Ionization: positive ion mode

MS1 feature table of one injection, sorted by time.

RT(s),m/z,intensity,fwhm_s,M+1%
377,184.987,9.1e0,3,-
378,689.208,4.9e1,5,-
378,141.960,4.0e1,3,-
378,690.202,2.6e1,3,-
378,169.976,1.7e1,11,-
378,331.077,1.4e1,4,-
379,112.959,1.5e1,5,-
380,154.989,1.1e1,8,-
380,171.988,1.0e1,4,-
380,399.199,3.1e1,3,-
380,145.935,2.1e1,6,-
380,303.884,9.1e0,6,-
381,430.123,4.2e1,6,-
382,113.964,6.6e1,21,-
382,714.296,2.0e1,5,-
382,112.954,1.5e1,4,-
384,149.952,1.4e1,8,-
384,447.224,1.4e1,4,-
385,547.281,2.5e1,5,-
386,547.293,3.2e1,5,-
386,115.963,2.9e1,8,-
386,114.968,1.6e1,6,-
386,281.227,1.6e1,4,-
386,159.966,1.5e1,4,-
386,139.982,1.3e1,9,-
387,141.958,3.9e1,5,-
387,171.994,1.8e1,7,-
387,100.508,1.7e1,14,-
388,111.984,2.8e1,7,-
388,111.518,1.0e1,6,-
388,154.984,1.4e1,7,-
389,112.954,1.8e1,4,-
389,182.977,1.4e1,4,-
390,112.016,3.1e1,15,-
390,729.194,2.3e1,6,57
390,895.271,8.3e0,3,-
391,171.993,1.7e1,4,-
391,159.961,1.7e1,5,-
393,114.970,1.1e1,3,-
394,110.018,1.7e1,4,-
394,186.958,5.5e1,15,-
395,159.962,1.6e1,7,-
396,115.963,2.2e1,36,-
397,169.976,2.2e1,9,-
398,112.958,2.1e1,19,-
398,114.966,1.7e1,10,-
398,141.958,4.4e1,30,-
399,271.208,1.3e1,6,-
399,130.005,9.1e0,10,-
399,315.229,1.6e1,3,-
399,801.304,1.4e1,5,-
399,513.303,1.1e1,5,-
400,549.295,2.1e1,5,-
400,111.518,1.0e1,8,-
401,111.982,2.6e1,13,-
401,110.017,1.9e1,3,-
401,241.882,1.2e1,7,-
401,154.960,1.2e1,3,-
402,159.961,1.9e1,7,-
403,158.004,1.9e1,4,-
403,184.980,1.3e1,7,-
404,112.015,3.3e1,8,-
404,100.507,1.9e1,16,-
404,145.924,1.9e1,5,-
404,159.111,8.5e0,3,-
405,156.959,1.4e1,6,-
406,171.986,2.1e1,3,-
409,111.986,2.1e1,4,-
410,112.013,3.1e1,10,-
410,111.981,2.3e1,14,-
410,169.972,1.9e1,6,-
410,169.976,1.7e1,5,-
411,102.014,1.2e1,5,-
411,111.518,1.1e1,11,-
412,184.973,1.2e1,3,-
413,114.974,1.7e1,2,-
414,208.939,8.9e0,4,-
415,130.008,1.0e1,8,-
416,110.017,2.5e1,20,-
416,117.931,1.2e1,4,-
416,112.957,1.2e1,3,-
416,112.017,2.7e1,7,-
416,117.956,1.1e1,5,-
417,114.969,1.4e1,4,-
418,415.160,1.2e1,4,-
419,156.978,1.1e1,2,-
420,100.005,1.2e1,4,-
420,140.951,8.4e0,4,-
421,141.956,4.7e1,12,-
422,599.297,5.2e1,4,-
422,159.967,1.5e1,4,-
422,182.982,1.4e1,3,-
423,140.991,9.1e0,9,-
424,114.967,1.1e1,4,-
425,156.967,1.4e1,4,-
425,102.013,9.1e0,3,-
425,100.506,2.1e1,11,-
425,113.012,8.1e0,8,-
426,111.979,2.4e1,7,-
426,111.516,1.6e1,4,-
426,149.953,9.1e0,4,-
426,169.975,1.8e1,8,-
428,528.146,3.2e1,6,-
429,158.002,1.7e1,9,-
430,149.128,2.1e1,4,-
430,383.152,3.6e1,6,-
431,383.148,4.7e1,3,-
431,159.118,1.4e1,4,-
431,382.142,1.1e1,3,-
431,163.037,2.3e1,4,-
431,177.125,1.3e1,2,-
432,307.082,2.2e1,4,-
433,154.984,1.7e1,6,-
434,145.930,2.1e1,3,-
434,258.888,1.0e1,6,-
435,603.259,8.9e0,4,-
435,128.950,6.8e1,17,-
435,141.957,4.1e1,11,-
435,112.013,3.9e1,29,-
436,143.955,1.5e1,4,-
438,241.886,2.1e1,7,-
438,115.963,2.5e1,8,-
438,126.950,1.1e1,4,-
439,139.985,1.6e1,5,-
440,527.157,6.5e1,5,-
440,113.010,9.1e0,8,-
440,159.964,1.6e1,5,-
443,117.934,8.1e0,5,-
443,145.932,2.1e1,7,-
444,156.971,1.5e1,6,-
444,184.982,1.2e1,5,-
445,169.973,1.9e1,3,-
445,401.167,1.4e1,5,-
447,149.952,1.1e1,7,-
448,112.951,1.8e1,4,-
448,171.988,1.4e1,9,-
448,130.964,5.7e1,4,-
448,115.964,2.4e1,9,-
448,111.519,1.5e1,6,-
449,159.964,1.7e1,9,-
449,169.976,1.9e1,12,-
449,158.000,1.5e1,4,-
450,130.966,6.4e1,17,-
451,114.965,1.1e1,3,-
452,113.961,5.2e1,7,-
452,110.016,3.2e1,26,-
452,143.963,1.6e1,3,-
452,126.963,8.3e0,5,-
453,111.984,2.8e1,8,-
453,285.064,1.1e1,5,-
453,165.127,4.7e1,3,-
453,323.078,3.7e1,6,-
454,157.082,8.6e0,4,-
454,186.955,5.8e1,14,-
454,130.002,1.1e1,7,-
455,184.984,1.3e1,5,-
455,111.516,9.1e0,9,-
455,158.004,1.5e1,4,-
455,117.934,9.0e0,4,-
456,135.116,1.7e1,5,-
457,385.164,5.6e1,5,-
457,112.015,4.6e1,25,-
457,167.144,1.5e1,3,-
457,149.129,6.0e1,3,-
457,159.965,1.1e1,5,-
457,258.223,8.1e0,4,-
457,121.099,8.1e0,4,-
458,267.068,3.5e1,5,-
458,112.012,3.2e1,7,-
458,521.299,2.7e1,6,-
458,159.115,1.9e1,3,-
458,283.242,1.7e1,4,-
458,211.129,1.1e1,5,-
458,481.301,4.4e1,4,-
458,115.965,2.0e1,6,-
458,593.264,1.8e1,2,-
459,156.963,1.1e1,5,-
460,111.981,2.0e1,4,-
462,105.067,1.1e1,4,-
463,133.101,2.7e1,5,-
463,137.132,2.6e1,6,-
463,273.077,2.5e1,3,-
463,750.309,1.3e1,3,-
463,180.146,5.7e1,5,-
463,135.119,2.5e1,4,-
463,121.099,1.7e1,4,-
463,112.958,1.5e1,5,-
464,145.934,2.1e1,4,-
465,130.010,9.1e0,3,-
466,171.987,1.1e1,4,-
466,186.952,5.1e1,6,-
466,158.001,1.8e1,5,-
466,113.015,1.1e1,4,-
467,169.974,1.6e1,4,-
467,112.519,8.1e0,6,-
467,100.008,8.1e0,3,-
468,258.878,1.7e1,7,-
468,241.886,2.1e1,10,-
468,140.992,9.1e0,5,-
469,141.958,4.3e1,6,-
469,139.984,2.3e1,18,-
470,111.980,2.7e1,6,-
470,179.145,9.1e0,5,-
470,130.012,9.1e0,4,-
470,115.963,2.2e1,6,-
470,139.989,1.9e1,6,-
470,243.877,9.1e0,4,-
471,159.964,2.3e1,12,-
471,110.018,2.1e1,2,-
471,143.960,1.4e1,3,-
473,165.983,1.0e1,7,-
473,169.975,1.9e1,5,-
476,576.183,9.1e0,4,-
476,115.965,2.2e1,4,-
477,128.947,6.0e1,6,-
477,257.223,5.5e1,3,-
477,602.350,4.3e1,3,-
477,680.266,2.5e1,5,-
477,679.268,2.0e1,4,-
477,682.260,1.8e1,3,-
478,186.957,6.5e1,15,-
478,607.298,5.8e1,6,49
478,101.064,8.1e0,8,-
478,639.236,6.1e1,4,-
478,301.251,5.5e1,5,-
478,111.978,2.6e1,8,-
478,114.971,1.2e1,13,-
479,100.507,2.3e1,23,-
479,171.993,1.9e1,7,-
479,513.281,1.3e1,7,-
480,636.226,1.8e1,4,-
480,149.951,1.0e1,3,-
480,112.514,1.3e1,6,-
481,154.986,1.7e1,6,-
482,186.957,6.5e1,3,-
482,158.001,1.7e1,4,-
482,111.516,1.2e1,10,-
485,184.987,1.2e1,6,-
486,169.976,1.9e1,5,-
486,126.963,9.1e0,5,-
486,111.983,2.7e1,4,-
486,159.967,1.6e1,6,-
487,130.002,1.1e1,4,-
487,139.985,2.0e1,9,-
487,241.877,2.0e1,5,-
487,143.960,2.0e1,13,-
488,142.975,1.2e1,5,-
489,112.518,8.1e0,8,-
491,140.992,1.1e1,8,-
491,137.989,8.6e0,3,-
492,303.874,1.4e1,5,-
493,111.981,2.3e1,4,-
493,110.016,2.7e1,29,-
494,243.878,8.1e0,10,-
495,141.959,6.3e1,23,-
495,111.515,1.2e1,6,-
495,241.876,2.1e1,3,-
496,169.979,2.1e1,4,-
496,112.953,2.0e1,8,-
496,157.999,1.8e1,6,-
497,303.883,1.3e1,5,-
497,149.946,9.1e0,6,-
497,130.004,8.6e0,8,-
498,228.193,3.0e1,7,-
498,143.959,1.8e1,7,-
500,115.961,1.6e1,6,-
501,113.016,1.1e1,7,-
501,112.517,1.1e1,7,-
501,175.141,8.1e0,4,-
502,184.986,1.6e1,4,-
502,169.972,2.0e1,4,-
503,130.963,6.0e1,5,-
503,241.877,2.0e1,3,-
503,145.926,1.8e1,5,-
504,143.959,1.8e1,5,-
504,275.885,1.1e1,3,-
506,115.963,2.3e1,4,-
507,111.982,2.6e1,15,-
507,145.930,2.4e1,3,-
507,236.941,9.1e0,4,-
508,112.513,1.1e1,14,-
508,142.969,1.2e1,6,-
509,124.954,8.9e0,4,-
510,143.957,1.6e1,3,-
511,112.959,1.9e1,14,-
511,126.954,8.1e0,2,-
511,117.931,1.0e1,5,-
512,169.977,1.8e1,7,-
512,158.001,1.7e1,7,-
513,139.987,2.4e1,10,-
513,113.012,1.3e1,8,-
513,112.952,1.2e1,6,-
513,100.010,8.1e0,8,-
514,112.014,4.6e1,69,-
514,140.988,1.5e1,3,-
514,124.959,1.0e1,6,-
515,172.966,1.3e1,5,-
517,143.957,1.6e1,4,-
517,140.997,1.4e1,6,-
517,114.967,1.1e1,2,-
518,186.954,6.7e1,13,-
518,157.081,1.0e1,5,-
519,159.965,1.8e1,4,-
519,115.964,2.6e1,15,-
519,169.972,2.3e1,8,-
520,141.959,4.8e1,10,-
520,145.928,2.1e1,4,-
521,111.517,1.6e1,24,-
522,140.993,1.1e1,6,-
522,111.984,2.9e1,8,-
524,112.959,1.9e1,6,-
524,139.990,1.4e1,5,-
524,154.988,1.4e1,7,-
524,143.955,1.4e1,5,-
525,157.999,1.6e1,5,-
526,117.960,1.2e1,3,-
526,100.015,9.1e0,3,-
527,169.972,2.0e1,3,-
528,154.967,1.3e1,3,-
528,171.983,1.0e1,6,-
529,143.958,2.3e1,6,-
529,258.893,1.3e1,6,-
530,115.960,2.4e1,4,-
530,159.966,1.7e1,4,-
531,154.976,1.2e1,3,-
532,156.964,1.6e1,7,-
532,153.983,8.3e0,3,-
532,128.949,6.4e1,11,-
533,241.880,2.5e1,26,-
533,145.932,2.4e1,7,-
533,113.017,8.1e0,5,-
534,143.958,1.9e1,5,-
534,275.903,9.1e0,4,-
536,100.507,3.1e1,56,-
536,126.962,9.1e0,5,-
537,169.972,2.2e1,8,-
537,112.518,9.9e0,6,-
537,258.886,1.8e1,10,-
538,110.016,3.1e1,52,-
538,182.976,1.8e1,3,-
538,157.079,1.3e1,4,-
538,112.014,5.9e1,14,-
538,141.961,5.3e1,8,-
538,184.983,1.9e1,3,-
539,112.514,8.1e0,14,-
539,130.965,6.5e1,20,-
539,144.984,9.1e0,7,-
540,186.955,6.0e1,12,-
540,159.965,1.6e1,4,-
540,140.992,1.6e1,6,-
541,111.979,2.3e1,7,-
541,117.935,1.4e1,6,-
542,157.998,2.0e1,8,-
542,112.955,2.0e1,11,-
543,130.964,5.7e1,5,-
544,171.987,1.3e1,5,-
545,128.949,6.0e1,15,-
545,117.961,1.0e1,12,-
545,113.013,1.0e1,6,-
545,139.983,1.9e1,7,-
546,117.930,1.0e1,4,-
546,433.240,5.5e1,10,-
546,792.393,1.8e1,3,-
546,149.019,1.1e1,7,-
546,114.963,9.1e0,5,-
547,369.166,5.0e1,6,16
547,281.097,4.9e1,7,-
547,366.036,3.1e1,6,-
547,147.062,2.0e1,4,-
547,143.961,1.9e1,2,-
547,149.023,1.3e1,6,-
547,106.069,1.3e1,5,-
547,425.131,5.1e1,4,-
547,281.102,4.5e1,7,-
547,489.100,3.6e1,5,-
548,172.975,1.3e1,3,-
549,171.993,1.5e1,3,-
550,156.965,1.6e1,10,-
550,112.518,1.2e1,5,-
551,101.068,1.1e1,7,-
552,130.965,6.1e1,66,7
552,169.975,2.1e1,8,-
553,140.990,1.2e1,4,-
554,139.988,2.6e1,19,-
554,112.956,1.7e1,6,-
555,147.967,9.1e0,5,-
555,241.887,2.3e1,4,-
555,113.010,1.0e1,11,-
555,100.010,9.1e0,9,-
556,139.982,1.9e1,3,-
556,117.938,1.2e1,3,-
556,157.081,1.0e1,5,-
556,117.958,1.1e1,3,-
556,165.976,9.1e0,3,-
558,113.015,1.5e1,8,-
558,157.085,1.4e1,7,-
558,114.962,1.1e1,4,-
559,275.878,9.1e0,4,-
560,140.997,1.1e1,4,-
561,114.978,1.2e1,2,-
